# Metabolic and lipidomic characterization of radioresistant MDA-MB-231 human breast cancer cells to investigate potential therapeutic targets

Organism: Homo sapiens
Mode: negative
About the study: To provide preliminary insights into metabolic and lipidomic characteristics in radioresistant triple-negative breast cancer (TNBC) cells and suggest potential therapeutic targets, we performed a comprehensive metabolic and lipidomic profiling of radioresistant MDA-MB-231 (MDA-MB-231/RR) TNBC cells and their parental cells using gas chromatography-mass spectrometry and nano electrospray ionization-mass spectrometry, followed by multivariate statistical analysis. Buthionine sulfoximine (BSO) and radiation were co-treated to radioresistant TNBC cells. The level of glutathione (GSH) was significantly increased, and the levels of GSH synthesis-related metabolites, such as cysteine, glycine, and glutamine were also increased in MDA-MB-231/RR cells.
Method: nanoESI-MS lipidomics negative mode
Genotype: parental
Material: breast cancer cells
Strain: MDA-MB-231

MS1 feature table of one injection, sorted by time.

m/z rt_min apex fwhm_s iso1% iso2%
783.6 0.02 3.3e3 1 - -
888.4 0.02 2.6e3 1 - -
820.4 0.02 2.1e3 3 - -
781.7 0.02 2.1e3 3 - -
1046.7 0.02 2.2e3 1 - -
835.0 0.02 3.2e3 1 - -
549.4 0.02 2.3e3 2 - -
588.8 0.03 3.0e3 2 - -
838.6 0.03 2.3e3 1 - -
1029.2 0.03 2.2e3 1 - -
1060.1 0.03 2.1e3 5 - -
775.6 0.03 2.7e3 6 - -
1042.6 0.03 2.6e3 1 - -
606.5 0.03 3.8e3 8 - -
864.5 0.03 2.6e3 3 - -
766.4 0.03 2.3e3 4 - -
615.9 0.03 5.3e3 4 - -
540.2 0.03 2.8e3 3 - -
641.1 0.03 2.6e3 6 - -
633.9 0.03 2.5e3 15 - -
818.7 0.04 3.4e3 1 - -
889.6 0.04 2.8e3 1 - -
1038.6 0.04 2.6e3 2 - -
1036.6 0.04 2.3e3 3 - -
558.0 0.04 4.1e3 6 - -
757.4 0.04 2.8e3 5 - -
883.5 0.04 2.6e3 5 66 -
624.2 0.04 2.6e3 4 - -
722.5 0.04 2.3e3 7 - -
654.3 0.04 2.3e3 7 - -
639.1 0.04 2.1e3 3 - -
615.6 0.04 4.1e3 1 - -
1062.7 0.04 3.9e3 1 - -
748.8 0.04 3.4e3 1 - -
834.4 0.04 3.3e3 4 - -
597.1 0.04 3.2e3 10 - -
836.2 0.04 2.7e3 2 - -
638.1 0.04 2.7e3 11 - -
1086.0 0.04 2.2e3 3 - -
577.6 0.04 3.6e3 1 - -
833.5 0.04 3.6e3 5 - -
630.6 0.04 3.5e3 11 - -
577.3 0.04 3.4e3 8 - -
858.4 0.04 2.5e3 1 - -
626.3 0.04 2.4e3 4 - -
889.8 0.04 2.3e3 1 - -
609.6 0.05 4.4e3 2 - -
748.5 0.05 3.6e3 4 - -
718.7 0.05 3.4e3 1 - -
600.4 0.05 3.2e3 2 - -
569.1 0.05 3.0e3 1 - -
1014.4 0.05 2.7e3 15 - -
600.9 0.05 2.6e3 2 - -
551.4 0.05 2.4e3 1 - -
656.2 0.05 2.3e3 3 - -
613.7 0.05 3.7e3 9 - -
578.3 0.05 4.7e3 1 61 -
1040.4 0.05 4.1e3 3 - -
774.2 0.05 2.2e3 1 - -
747.7 0.05 5.1e3 1 - -
718.6 0.05 4.7e3 2 63 -
569.2 0.05 3.5e3 4 - -
774.4 0.05 2.4e3 4 - -
625.3 0.05 2.2e3 8 - -
560.5 0.05 5.0e3 3 - -
565.6 0.05 4.6e3 1 - -
835.8 0.06 4.2e3 1 - -
885.1 0.06 3.7e3 1 - -
791.5 0.06 3.3e3 1 - -
510.4 0.06 2.8e3 1 - -
830.5 0.06 2.3e3 7 - -
539.4 0.06 4.9e3 3 - -
534.2 0.06 4.1e3 7 - -
511.4 0.06 3.5e3 2 - -
632.3 0.06 3.4e3 1 - -
590.9 0.06 3.1e3 5 - -
570.2 0.06 2.3e3 1 - -
816.3 0.06 2.2e3 3 - -
820.4 0.06 2.1e3 12 - -
534.5 0.06 5.0e3 1 - -
589.4 0.06 2.7e3 2 - -
764.4 0.06 2.3e3 4 - -
599.4 0.06 2.2e3 7 - -
1088.8 0.06 2.1e3 12 - -
588.5 0.06 2.7e3 2 - -
864.8 0.06 2.5e3 2 64 -
778.4 0.06 2.3e3 2 - -
599.2 0.06 2.3e3 4 - -
804.4 0.06 2.3e3 4 - -
628.2 0.06 2.1e3 2 - -
612.2 0.07 4.8e3 4 - -
578.1 0.07 5.4e3 4 - -
538.2 0.07 5.1e3 2 - -
784.2 0.07 3.7e3 2 - -
1067.5 0.07 3.2e3 5 - -
804.8 0.07 2.8e3 3 - -
834.9 0.07 2.6e3 3 - -
813.8 0.07 2.1e3 2 - -
614.1 0.07 4.1e3 4 62 -
550.4 0.07 2.6e3 3 - -
630.1 0.07 2.5e3 3 - -
641.2 0.07 2.3e3 2 - -
582.1 0.07 3.5e3 1 - -
831.3 0.07 3.2e3 5 - -
606.1 0.07 3.0e3 7 - -
630.9 0.07 3.0e3 3 - -
1062.4 0.07 2.9e3 3 79 -
617.4 0.07 2.7e3 2 - -
1068.0 0.07 2.6e3 1 - -
746.5 0.07 2.5e3 3 - -
783.7 0.08 3.8e3 5 - -
812.4 0.08 3.5e3 3 - -
806.4 0.08 3.3e3 8 - -
1057.0 0.08 2.2e3 2 - -
1087.9 0.08 2.1e3 4 - -
758.1 0.08 5.0e3 6 - -
759.3 0.08 4.5e3 5 - -
806.5 0.08 3.3e3 9 - -
1066.2 0.08 2.9e3 3 - -
540.0 0.08 2.8e3 7 - -
871.5 0.08 2.7e3 4 84 -
816.4 0.08 2.4e3 2 - -
792.5 0.08 2.3e3 4 - -
868.5 0.08 2.1e3 1 - -
567.1 0.08 4.6e3 8 - -
1066.6 0.08 3.7e3 7 - -
812.2 0.08 2.4e3 7 - -
636.2 0.08 2.3e3 6 - -
835.3 0.08 4.4e3 2 - -
747.8 0.08 4.2e3 1 - -
567.7 0.08 3.9e3 2 - -
556.6 0.08 3.3e3 4 - -
832.0 0.08 3.0e3 4 - -
1068.8 0.08 2.8e3 6 - -
1042.4 0.08 2.7e3 9 - -
1060.4 0.08 2.3e3 6 84 -
575.3 0.08 2.1e3 5 - -
861.6 0.08 4.8e3 4 - -
759.5 0.08 4.5e3 2 - -
1039.3 0.08 2.9e3 5 - -
883.6 0.08 2.8e3 4 - -
837.5 0.08 2.6e3 2 - -
627.9 0.08 2.6e3 3 64 -
1064.8 0.08 2.5e3 11 - -
404.3 0.08 2.2e3 2 - -
1037.4 0.08 2.2e3 3 - -
507.1 0.08 2.1e3 6 - -
863.6 0.09 4.8e3 2 - -
557.0 0.09 4.0e3 8 - -
809.8 0.09 3.6e3 6 - -
1064.4 0.09 3.0e3 11 - -
642.1 0.09 2.8e3 6 - -
557.6 0.09 2.6e3 4 - -
1038.3 0.09 2.4e3 4 - -
607.9 0.09 4.6e3 4 - -
833.7 0.09 4.1e3 1 - -
606.8 0.09 3.7e3 9 - -
552.1 0.09 3.1e3 7 - -
837.0 0.09 2.4e3 2 - -
558.0 0.09 3.4e3 5 - -
648.3 0.09 2.3e3 3 - -
609.6 0.09 4.0e3 2 - -
577.3 0.09 3.5e3 8 - -
567.4 0.09 3.3e3 3 - -
833.1 0.09 3.1e3 6 - -
569.0 0.09 3.0e3 5 - -
508.4 0.09 2.4e3 4 - -
556.9 0.09 3.9e3 1 - -
588.4 0.09 2.4e3 1 - -
1086.6 0.09 2.2e3 4 - -
560.2 0.10 4.0e3 4 - -
575.7 0.10 3.4e3 3 - -
640.2 0.10 3.4e3 5 - -
831.4 0.10 2.7e3 2 - -
550.8 0.10 2.5e3 1 - -
548.9 0.10 2.5e3 3 - -
911.6 0.10 2.3e3 5 - -
612.0 0.10 5.0e3 5 - -
750.5 0.10 2.9e3 6 - -
766.6 0.10 2.3e3 5 65 -
1012.7 0.10 2.2e3 2 - -
748.5 0.10 5.1e3 3 45 -
836.6 0.10 4.8e3 4 - -
818.4 0.10 4.6e3 6 - -
549.9 0.10 3.4e3 8 - -
1012.6 0.10 2.9e3 9 - -
816.3 0.10 2.5e3 6 - -
732.4 0.10 2.1e3 5 - -
790.4 0.10 4.2e3 7 - -
589.2 0.10 3.3e3 2 - -
805.3 0.10 2.9e3 2 - -
777.7 0.10 2.3e3 2 - -
597.1 0.11 3.6e3 9 - -
775.5 0.11 2.9e3 6 - -
774.5 0.11 2.9e3 4 - -
1060.8 0.11 2.4e3 2 - -
666.3 0.11 2.3e3 1 - -
509.1 0.11 4.9e3 8 - -
592.2 0.11 4.8e3 6 - -
511.0 0.11 4.3e3 7 53 -
834.4 0.11 3.5e3 9 - -
639.5 0.11 2.7e3 2 - -
844.4 0.11 2.6e3 3 - -
609.3 0.11 5.1e3 4 - -
588.1 0.11 4.6e3 6 - -
590.1 0.11 4.0e3 8 - -
593.4 0.11 3.5e3 3 - -
579.8 0.11 3.0e3 4 - -
508.2 0.11 2.2e3 5 - -
615.5 0.11 3.1e3 1 - -
611.3 0.11 4.6e3 3 - -
807.0 0.11 3.8e3 2 - -
864.6 0.11 3.5e3 7 - -
883.6 0.11 3.0e3 2 - -
510.1 0.11 2.8e3 8 - -
721.5 0.11 2.4e3 6 - -
862.6 0.11 2.4e3 9 - -
810.5 0.11 2.2e3 1 - -
718.6 0.12 5.3e3 6 56 -
819.5 0.12 3.3e3 4 - -
889.7 0.12 2.7e3 4 - -
722.5 0.12 2.6e3 8 66 -
591.5 0.12 2.5e3 1 - -
538.1 0.12 4.9e3 6 - -
784.0 0.12 3.9e3 7 - -
617.7 0.12 3.0e3 10 - -
598.2 0.12 3.0e3 8 - -
716.6 0.12 2.3e3 3 - -
614.1 0.12 4.3e3 8 62 -
559.8 0.12 3.6e3 7 - -
632.2 0.12 3.2e3 12 - -
590.9 0.12 2.7e3 2 - -
635.0 0.12 2.3e3 12 - -
509.4 0.12 4.6e3 2 - -
1030.5 0.12 2.4e3 8 - -
805.2 0.12 2.2e3 2 - -
609.8 0.12 5.2e3 6 - -
888.6 0.12 4.5e3 8 - -
550.1 0.12 4.1e3 14 - -
810.2 0.12 3.6e3 3 - -
600.1 0.12 3.2e3 8 - -
607.6 0.12 2.8e3 1 - -
1063.0 0.12 2.5e3 5 - -
549.1 0.12 2.3e3 8 - -
592.1 0.13 5.5e3 6 - -
818.4 0.13 5.2e3 5 - -
719.5 0.13 3.4e3 4 - -
642.4 0.13 2.5e3 4 - -
746.5 0.13 2.5e3 4 - -
615.8 0.13 5.4e3 3 - -
762.5 0.13 3.1e3 6 - -
1041.6 0.13 3.0e3 7 - -
1040.8 0.13 2.9e3 5 - -
578.9 0.13 2.7e3 7 - -
804.9 0.13 2.5e3 2 - -
598.2 0.13 2.4e3 1 - -
606.9 0.13 4.8e3 10 - -
624.0 0.13 2.6e3 10 - -
1067.5 0.13 3.6e3 7 - -
1014.7 0.13 3.1e3 5 - -
507.0 0.13 2.5e3 5 - -
840.4 0.13 2.2e3 6 - -
764.4 0.13 2.2e3 3 - -
818.6 0.14 4.5e3 1 82 -
613.1 0.14 4.1e3 8 - -
537.9 0.14 3.6e3 3 - -
1067.8 0.14 3.1e3 9 - -
791.4 0.14 2.6e3 7 - -
623.2 0.14 2.4e3 3 - -
844.5 0.14 2.2e3 4 - -
1013.5 0.14 2.2e3 4 - -
833.6 0.14 3.9e3 6 - -
812.4 0.14 2.7e3 6 - -
1041.5 0.14 2.4e3 6 - -
1066.0 0.14 2.3e3 1 - -
591.9 0.14 5.3e3 3 - -
790.0 0.14 4.2e3 2 - -
551.2 0.14 3.0e3 7 - -
553.1 0.14 3.0e3 8 - -
1038.1 0.14 2.4e3 5 92 -
649.1 0.14 2.3e3 11 - -
986.6 0.14 2.2e3 1 - -
576.1 0.14 4.4e3 10 - -
583.6 0.14 3.9e3 2 - -
809.5 0.14 3.6e3 3 75 -
837.5 0.14 2.8e3 8 - -
567.7 0.14 4.6e3 2 - -
777.4 0.14 2.7e3 15 68 -
1012.8 0.14 2.3e3 6 - -
507.1 0.14 2.2e3 3 - -
759.3 0.15 5.2e3 8 - -
533.1 0.15 2.7e3 8 - -
644.2 0.15 2.7e3 5 - -
862.7 0.15 2.6e3 3 - -
618.2 0.15 3.4e3 6 - -
533.4 0.15 2.8e3 6 - -
642.0 0.15 2.4e3 6 - -
761.4 0.15 5.6e3 9 - -
593.5 0.15 5.5e3 1 - -
556.8 0.15 4.1e3 4 - -
1063.5 0.15 2.6e3 15 - -
716.5 0.15 2.4e3 6 - -
790.8 0.15 2.3e3 1 - -
766.5 0.15 2.3e3 5 - -
637.0 0.15 2.3e3 5 - -
811.0 0.15 2.2e3 2 - -
1034.3 0.15 2.2e3 3 86 -
569.2 0.15 3.3e3 4 - -
632.1 0.15 3.2e3 6 - -
630.7 0.15 2.9e3 15 - -
774.5 0.15 2.6e3 6 - -
638.3 0.15 2.5e3 3 - -
600.5 0.15 2.1e3 1 - -
789.4 0.16 5.4e3 9 - -
617.1 0.16 4.3e3 7 - -
611.6 0.16 4.3e3 7 - -
835.4 0.16 4.1e3 1 - -
557.1 0.16 3.8e3 10 - -
812.5 0.16 2.7e3 8 - -
838.5 0.16 2.6e3 12 - -
575.2 0.16 2.3e3 1 - -
404.2 0.16 2.3e3 1 - -
587.9 0.16 4.0e3 8 - -
784.7 0.16 3.8e3 5 - -
614.1 0.16 3.6e3 6 - -
776.7 0.16 3.0e3 4 - -
626.2 0.16 3.0e3 2 - -
750.6 0.16 2.9e3 6 - -
844.1 0.16 2.3e3 4 - -
1042.5 0.16 2.3e3 7 - -
614.7 0.16 2.2e3 2 - -
550.2 0.16 4.0e3 3 - -
748.8 0.16 3.8e3 1 - -
510.2 0.16 3.4e3 10 - -
633.0 0.16 3.0e3 11 - -
557.3 0.16 2.8e3 3 - -
762.3 0.16 2.8e3 8 - -
791.4 0.16 2.6e3 4 - -
804.5 0.16 2.3e3 9 - -
693.5 0.16 2.3e3 3 - -
1053.6 0.16 2.2e3 2 76 -
538.7 0.16 4.4e3 5 - -
719.6 0.16 3.6e3 7 - -
804.4 0.16 2.7e3 6 - -
834.3 0.16 2.4e3 2 - -
593.4 0.17 5.2e3 4 - -
576.3 0.17 2.7e3 1 - -
1013.4 0.17 2.5e3 4 - -
831.0 0.17 2.3e3 5 - -
836.5 0.17 4.8e3 5 - -
861.6 0.17 4.3e3 7 - -
761.8 0.17 3.4e3 3 - -
833.8 0.17 3.1e3 6 - -
1096.0 0.17 2.4e3 3 - -
1087.8 0.17 2.2e3 15 - -
1036.2 0.17 2.2e3 7 - -
757.9 0.17 3.6e3 3 - -
639.6 0.17 2.5e3 1 - -
1062.6 0.17 2.5e3 8 - -
816.4 0.17 2.4e3 11 - -
622.0 0.17 2.4e3 2 - -
861.6 0.17 3.7e3 6 - -
600.2 0.17 3.5e3 3 - -
775.6 0.17 3.3e3 4 - -
806.6 0.17 3.1e3 5 - -
577.2 0.17 2.9e3 6 - -
792.3 0.17 2.8e3 2 79 -
859.6 0.17 2.4e3 12 - -
642.3 0.17 2.4e3 2 - -
624.5 0.17 2.3e3 5 - -
1041.1 0.17 2.2e3 3 - -
540.1 0.17 3.5e3 2 - -
511.6 0.17 3.4e3 3 - -
819.6 0.17 3.3e3 1 - -
640.4 0.17 2.7e3 5 - -
623.8 0.17 2.6e3 3 - -
883.6 0.17 2.6e3 3 78 -
1065.2 0.17 2.4e3 6 - -
1062.1 0.17 2.3e3 3 - -
831.0 0.17 2.3e3 2 - -
909.5 0.17 2.1e3 6 - -
580.2 0.18 4.6e3 6 - -
808.8 0.18 3.9e3 1 - -
836.1 0.18 3.4e3 6 - -
722.6 0.18 3.0e3 10 - -
633.3 0.18 3.0e3 6 - -
776.5 0.18 2.9e3 6 - -
622.3 0.18 2.8e3 5 - -
745.5 0.18 2.7e3 9 - -
597.8 0.18 2.7e3 5 - -
1068.0 0.18 2.5e3 4 - -
567.1 0.18 4.1e3 6 - -
834.5 0.18 3.6e3 7 - -
632.1 0.18 3.3e3 7 - -
1040.7 0.18 2.9e3 7 - -
604.1 0.18 2.1e3 11 - -
818.4 0.18 5.4e3 3 63 -
608.0 0.18 5.1e3 2 - -
551.0 0.18 3.3e3 6 - -
1040.5 0.18 2.7e3 1 - -
